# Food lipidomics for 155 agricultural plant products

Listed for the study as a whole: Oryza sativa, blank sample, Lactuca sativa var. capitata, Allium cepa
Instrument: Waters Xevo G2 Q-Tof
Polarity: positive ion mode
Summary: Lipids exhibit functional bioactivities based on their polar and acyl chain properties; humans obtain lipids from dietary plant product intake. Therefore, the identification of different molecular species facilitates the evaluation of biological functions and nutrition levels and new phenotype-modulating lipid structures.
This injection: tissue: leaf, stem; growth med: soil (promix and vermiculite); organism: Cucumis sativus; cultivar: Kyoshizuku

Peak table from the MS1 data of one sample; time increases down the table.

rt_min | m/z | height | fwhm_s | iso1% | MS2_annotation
0.24 | 395.075 | 6.9e3 | 5 | - |
0.24 | 365.064 | 2.7e3 | 4 | - |
0.24 | 425.083 | 2.7e3 | 5 | - |
0.25 | 138.057 | 6.1e3 | 7 | - |
0.25 | 595.163 | 2.1e3 | 7 | - |
0.27 | 761.347 | 1.0e5 | 7 | 43 | C38H58KO13+
0.27 | 740.418 | 7.8e4 | 8 | 43 | C38H62NO13+
0.27 | 663.371 | 1.7e4 | 8 | 39 |
0.27 | 745.371 | 5.9e3 | 7 | 39 |
0.27 | 177.056 | 3.4e3 | 9 | - |
0.27 | 189.040 | 2.5e3 | 7 | - |
0.30 | 483.308 | 3.3e3 | 12 | 43 |
0.35 | 726.439 | 2.8e3 | 8 | 30 |
0.37 | 501.319 | 5.0e4 | 11 | 34 |
0.37 | 578.368 | 2.6e4 | 9 | 38 |
0.37 | 620.407 | 2.0e3 | 8 | - |
0.37 | 619.398 | 1.8e3 | 7 | - |
0.39 | 592.384 | 3.3e3 | 8 | - |
0.48 | 199.180 | 1.8e3 | 5 | - |
0.60 | 249.206 | 1.8e3 | 6 | - |
0.91 | 227.166 | 2.2e3 | 7 | - |
1.00 | 294.207 | 2.0e3 | 5 | 19 |
1.05 | 221.117 | 2.4e3 | 6 | 9 |
1.22 | 316.285 | 2.2e3 | 2 | - |
1.31 | 279.159 | 5.3e3 | 6 | 22 |
1.31 | 265.142 | 2.0e3 | 6 | - |
1.32 | 316.284 | 7.4e3 | 7 | 16 |
1.33 | 149.024 | 1.4e4 | 6 | 8 |
1.34 | 205.086 | 3.7e3 | 6 | - |
1.42 | 518.322 | 5.6e3 | 12 | - |
1.53 | 318.300 | 7.7e3 | 5 | 22 |
1.54 | 409.272 | 4.7e3 | 5 | 38 |
1.55 | 532.347 | 2.7e3 | 5 | 30 |
1.55 | 353.267 | 3.8e3 | 5 | - |
1.59 | 353.272 | 1.9e3 | 2 | - |
1.61 | 1037.317 | 2.2e3 | 4 | - |
1.65 | 618.420 | 1.8e3 | 3 | - |
1.69 | 601.423 | 2.1e3 | 9 | - |
1.73 | 520.338 | 2.9e3 | 11 | - |
1.73 | 302.303 | 1.8e3 | 2 | - |
1.74 | 409.273 | 2.5e3 | 5 | 28 |
1.76 | 1033.070 | 2.5e3 | 4 | 80 |
1.81 | 601.419 | 2.1e3 | 6 | - |
1.83 | 504.322 | 1.3e4 | 4 | 33 |
1.83 | 487.297 | 5.5e3 | 4 | 33 |
1.84 | 546.364 | 3.1e3 | 4 | 41 |
1.84 | 518.337 | 2.1e3 | 4 | - |
1.85 | 545.345 | 3.2e3 | 4 | 48 |
1.89 | 740.457 | 4.6e3 | 5 | - |
1.91 | 745.412 | 1.8e3 | 5 | - |
1.91 | 615.242 | 2.0e3 | 3 | - |
1.94 | 496.338 | 9.3e3 | 5 | 35 |
1.95 | 454.292 | 4.1e3 | 3 | 21 |
1.99 | 1376.764 | 2.2e3 | 4 | 219 |
2.00 | 1033.322 | 1.6e4 | 5 | 62 |
2.00 | 1033.071 | 1.2e4 | 4 | 114 |
2.00 | 1032.814 | 5.9e3 | 5 | - |
2.00 | 393.278 | 4.9e3 | 4 | 25 |
2.01 | 353.267 | 2.9e4 | 5 | 20 |
2.01 | 375.256 | 1.2e4 | 6 | - |
2.01 | 261.221 | 8.8e3 | 5 | 15 |
2.01 | 370.294 | 6.6e3 | 4 | 27 |
2.01 | 384.310 | 3.3e3 | 5 | 23 |
2.01 | 335.258 | 3.1e3 | 7 | 23 |
2.01 | 243.211 | 2.3e3 | 7 | 20 |
2.01 | 1036.823 | 1.9e3 | 6 | 124 |
2.05 | 1022.570 | 2.0e3 | 5 | - |
2.05 | 1022.821 | 2.9e3 | 5 | - |
2.07 | 618.424 | 1.2e4 | 4 | - |
2.07 | 619.431 | 1.1e4 | 4 | 41 |
2.10 | 798.488 | 5.0e3 | 5 | 46 |
2.12 | 1029.319 | 4.1e4 | 4 | 17 |
2.12 | 1029.069 | 3.1e4 | 4 | 103 |
2.12 | 1029.822 | 2.3e4 | 4 | - |
2.12 | 1028.818 | 1.4e4 | 4 | - |
2.12 | 1371.420 | 4.8e3 | 3 | 226 |
2.12 | 799.480 | 1.9e3 | 4 | - |
2.14 | 1033.573 | 2.9e3 | 6 | 40 |
2.16 | 1033.076 | 5.5e3 | 4 | 27 |
2.16 | 1032.816 | 5.4e3 | 8 | 65 |
2.17 | 856.538 | 6.2e3 | 6 | 58 |
2.17 | 1032.824 | 3.7e3 | 6 | 97 |
2.19 | 566.379 | 1.8e5 | 6 | 34 |
2.19 | 629.256 | 1.2e4 | 4 | 56 |
2.19 | 628.251 | 7.0e3 | 5 | - |
2.19 | 383.315 | 5.5e3 | 5 | 28 |
2.19 | 1195.634 | 2.7e3 | 3 | 43 |
2.29 | 263.236 | 3.8e3 | 4 | 24 |
2.29 | 337.272 | 2.6e3 | 4 | - |
2.31 | 315.252 | 4.0e4 | 4 | - |
2.31 | 355.282 | 5.3e3 | 3 | 17 |
2.31 | 241.179 | 2.7e3 | 3 | - |
2.31 | 377.266 | 1.9e3 | 4 | 30 |
2.33 | 800.504 | 2.7e3 | 4 | 42 |
2.34 | 593.272 | 2.4e3 | 6 | 51 |
2.36 | 646.453 | 3.5e3 | 5 | 49 |
2.37 | 1163.000 | 5.8e3 | 3 | 193 |
2.39 | 256.263 | 2.3e3 | 5 | - |
2.40 | 826.520 | 1.0e4 | 4 | 49 |
2.42 | 524.370 | 2.2e3 | 5 | 43 |
2.43 | 784.476 | 7.0e3 | 5 | 46 |
2.48 | 1078.217 | 2.6e3 | 4 | 18 |
2.48 | 1078.553 | 1.9e3 | 5 | - |
2.51 | 331.283 | 6.6e3 | 3 | - |
2.51 | 790.522 | 1.8e3 | 6 | - |
2.52 | 748.472 | 2.4e3 | 4 | - |
2.55 | 1157.668 | 3.0e4 | 5 | 191 |
2.55 | 1159.007 | 2.7e4 | 5 | - |
2.55 | 654.435 | 2.4e3 | 5 | - |
2.58 | 601.422 | 2.1e5 | 8 | 41 | C40H57O4+
2.58 | 600.415 | 1.0e5 | 15 | - |
2.58 | 583.412 | 6.5e4 | 8 | 42 |
2.58 | 565.402 | 2.1e4 | 8 | - |
2.58 | 181.122 | 6.1e3 | 9 | 9 |
2.58 | 167.107 | 1.9e3 | 10 | - |
2.60 | 599.408 | 6.6e3 | 12 | - |
2.60 | 617.420 | 3.2e3 | 12 | - |
2.62 | 357.299 | 3.8e3 | 4 | - |
2.62 | 567.414 | 3.3e3 | 14 | 36 |
2.62 | 415.297 | 2.5e3 | 8 | - |
2.64 | 820.545 | 3.0e4 | 8 | 54 |
2.64 | 419.781 | 1.0e4 | 8 | 48 |
2.64 | 418.774 | 4.1e3 | 5 | - |
2.64 | 427.776 | 3.2e3 | 7 | 48 |
2.64 | 840.543 | 2.7e3 | 11 | - |
2.64 | 184.073 | 2.5e3 | 8 | - |
2.67 | 607.289 | 4.6e3 | 8 | - |
2.69 | 282.221 | 1.0e4 | 5 | - | C20H28N+
2.69 | 1072.223 | 2.5e3 | 5 | 179 |
2.71 | 509.360 | 1.8e3 | 5 | - |
2.73 | 601.422 | 5.4e5 | 5 | 42 | C40H57O4+
2.73 | 491.352 | 3.1e3 | 6 | - |
2.73 | 228.195 | 2.9e3 | 6 | - |
2.73 | 970.608 | 2.4e3 | 8 | 51 |
2.75 | 986.603 | 1.3e4 | 7 | 54 |
2.75 | 794.531 | 1.9e3 | 6 | - |
2.79 | 804.536 | 5.9e3 | 7 | 51 |
2.79 | 810.525 | 5.7e3 | 11 | 36 |
2.81 | 762.489 | 2.0e4 | 5 | 40 |
2.81 | 284.294 | 7.1e3 | 5 | - |
2.82 | 420.787 | 4.9e3 | 11 | - |
2.82 | 429.283 | 1.9e3 | 8 | - |
2.85 | 822.560 | 1.6e4 | 11 | 59 |
2.89 | 848.577 | 7.5e4 | 6 | 54 |
2.89 | 433.796 | 2.1e4 | 10 | 58 |
2.89 | 441.792 | 1.0e4 | 6 | 54 |
2.89 | 432.787 | 8.2e3 | 8 | 54 |
2.89 | 184.073 | 4.1e3 | 19 | - |
2.89 | 413.273 | 3.0e3 | 8 | - |
2.93 | 806.531 | 3.9e4 | 7 | 51 |
2.93 | 773.519 | 4.6e3 | 13 | - |
2.93 | 410.776 | 3.8e3 | 13 | 47 |
2.93 | 350.261 | 2.1e3 | 7 | - |
2.96 | 824.548 | 8.0e4 | 8 | 53 |
2.96 | 829.507 | 6.7e3 | 11 | - |
2.96 | 794.530 | 2.7e3 | 9 | 54 |
2.96 | 359.314 | 2.3e3 | 8 | - |
2.99 | 773.514 | 1.6e4 | 9 | - |
2.99 | 611.465 | 1.4e4 | 8 | 40 |
2.99 | 590.441 | 7.5e3 | 5 | - |
2.99 | 813.513 | 5.8e3 | 6 | - |
2.99 | 393.351 | 2.9e3 | 6 | - |
2.99 | 627.461 | 2.8e3 | 9 | - |
2.99 | 790.514 | 2.6e3 | 10 | - |
2.99 | 775.522 | 2.6e3 | 12 | - |
3.03 | 789.515 | 2.8e3 | 11 | - |
3.05 | 600.415 | 5.5e4 | 8 | - |
3.06 | 850.591 | 2.0e4 | 7 | 52 |
3.06 | 603.429 | 9.5e3 | 8 | - |
3.06 | 442.800 | 4.2e3 | 14 | 47 |
3.08 | 434.804 | 5.9e3 | 6 | 59 |
3.08 | 421.784 | 2.5e3 | 10 | - |
3.12 | 279.158 | 5.9e3 | 11 | - |
3.15 | 585.427 | 1.5e5 | 8 | 42 | C40H57O3+
3.15 | 567.417 | 7.9e4 | 8 | 43 |
3.15 | 391.282 | 5.0e4 | 10 | 26 |
3.15 | 584.420 | 4.1e4 | 10 | - |
3.15 | 149.024 | 1.3e4 | 10 | 9 |
3.15 | 181.122 | 1.0e4 | 8 | - |
3.15 | 395.366 | 8.6e3 | 10 | 32 |
3.15 | 424.790 | 7.2e3 | 12 | - |
3.15 | 167.035 | 6.8e3 | 10 | - |
3.15 | 788.541 | 6.2e3 | 10 | 50 |
3.15 | 209.081 | 2.1e3 | 12 | - |
3.15 | 814.550 | 1.8e3 | 11 | - |
3.19 | 808.550 | 1.9e4 | 12 | 46 |
3.19 | 371.315 | 3.4e3 | 9 | - |
3.19 | 403.769 | 1.9e3 | 13 | - |
3.22 | 784.546 | 1.3e5 | 9 | 47 |
3.22 | 826.593 | 7.7e4 | 7 | 49 |
3.22 | 430.801 | 2.0e4 | 9 | 45 |
3.22 | 422.804 | 1.3e4 | 10 | 55 |
3.22 | 339.269 | 9.8e3 | 7 | 42 |
3.22 | 829.521 | 5.8e3 | 14 | - |
3.22 | 818.549 | 3.3e3 | 12 | - |
3.22 | 812.522 | 2.7e3 | 12 | - |
3.26 | 592.457 | 2.0e4 | 6 | - |
3.26 | 409.777 | 1.3e4 | 11 | 50 |
3.26 | 575.431 | 1.1e4 | 15 | 42 |
3.26 | 401.781 | 9.5e3 | 8 | 43 |
